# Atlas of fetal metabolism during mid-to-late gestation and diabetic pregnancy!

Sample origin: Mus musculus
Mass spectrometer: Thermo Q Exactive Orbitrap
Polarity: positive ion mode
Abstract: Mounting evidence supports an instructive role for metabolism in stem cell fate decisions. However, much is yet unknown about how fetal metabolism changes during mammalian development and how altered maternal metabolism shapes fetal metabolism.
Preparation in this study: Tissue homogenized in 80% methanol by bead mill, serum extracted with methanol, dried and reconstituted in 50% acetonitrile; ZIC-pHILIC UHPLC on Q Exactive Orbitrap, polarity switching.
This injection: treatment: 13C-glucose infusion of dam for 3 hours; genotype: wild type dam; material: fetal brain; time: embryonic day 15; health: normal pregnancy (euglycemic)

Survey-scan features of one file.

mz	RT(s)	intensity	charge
204.098	400	1.2e5	1
225.071	400	1.1e5	-
210.061	400	7.8e4	-
330.129	400	5.1e4	-
206.133	400	3.9e4	-
277.089	400	3.9e4	-
220.064	400	3.8e4	-
208.045	400	3.7e4	-
185.093	400	3.6e4	-
533.194	400	3.6e4	-
230.114	400	3.5e4	-
487.212	400	3.1e4	-
209.077	400	3.1e4	-
286.149	400	3.0e4	-
174.040	400	2.7e4	-
203.074	400	2.4e4	-
360.139	400	2.2e4	-
207.108	400	2.1e4	-
351.158	400	2.0e4	-
226.108	400	1.6e4	-
190.034	400	1.4e4	-
234.108	400	1.2e4	-
344.088	403	2.2e5	1
241.129	403	1.9e5	1
189.106	403	1.4e5	-
200.113	403	9.4e4	-
176.128	403	6.7e4	-
184.090	403	6.5e4	-
183.043	403	6.0e4	-
248.112	403	6.0e4	-
440.205	403	5.7e4	-
210.085	403	4.8e4	-
228.107	403	4.5e4	-
186.096	403	4.3e4	-
190.082	403	4.3e4	-
209.082	403	4.0e4	-
246.133	403	2.7e4	-
227.062	403	2.7e4	-
192.065	403	2.6e4	-
327.008	403	2.5e4	-
401.176	403	2.5e4	-
360.062	403	2.5e4	-
165.076	403	2.4e4	-
274.175	403	2.3e4	-
329.004	403	2.2e4	-
309.041	403	2.1e4	-
190.119	403	1.8e4	-
117.070	403	1.4e4	-
208.078	407	1.2e5	-
384.149	407	7.7e4	-
350.101	407	7.1e4	-
332.074	407	6.6e4	-
146.165	407	5.8e4	-
221.042	407	5.6e4	-
212.136	407	4.9e4	-
372.083	407	3.6e4	-
441.154	407	3.3e4	-
366.115	407	3.0e4	-
416.156	407	3.0e4	-
422.105	407	2.9e4	-
423.182	407	2.8e4	-
252.144	407	2.5e4	-
349.291	407	2.5e4	-
255.117	407	2.4e4	-
301.142	407	2.1e4	-
252.048	407	1.6e4	-
371.099	407	1.4e4	-
74.097	407	1.3e4	-
120.079	410	1.9e5	-
212.011	410	1.9e5	-
406.131	410	1.8e5	1
90.055	410	1.8e5	-
212.174	410	1.8e5	-
212.105	410	1.4e5	-
164.029	410	1.1e5	-
205.118	410	9.8e4	-
193.095	410	9.7e4	-
302.144	410	6.3e4	-
282.118	410	5.8e4	-
235.069	410	5.5e4	-
252.107	410	5.1e4	-
260.171	410	5.0e4	-
292.102	410	4.8e4	-
89.108	410	4.2e4	-
219.097	410	3.4e4	-
487.279	410	3.0e4	-
327.103	410	2.4e4	-
283.121	410	2.4e4	-
245.113	410	2.3e4	-
253.111	410	2.1e4	-
135.067	410	2.1e4	-
308.164	410	1.8e4	-
310.112	413	1.7e5	-
358.196	413	1.5e5	1
233.063	413	1.4e5	-
198.043	413	1.2e5	-
213.094	413	1.1e5	-
181.033	413	9.7e4	-
239.123	413	9.0e4	-
314.084	413	8.0e4	-
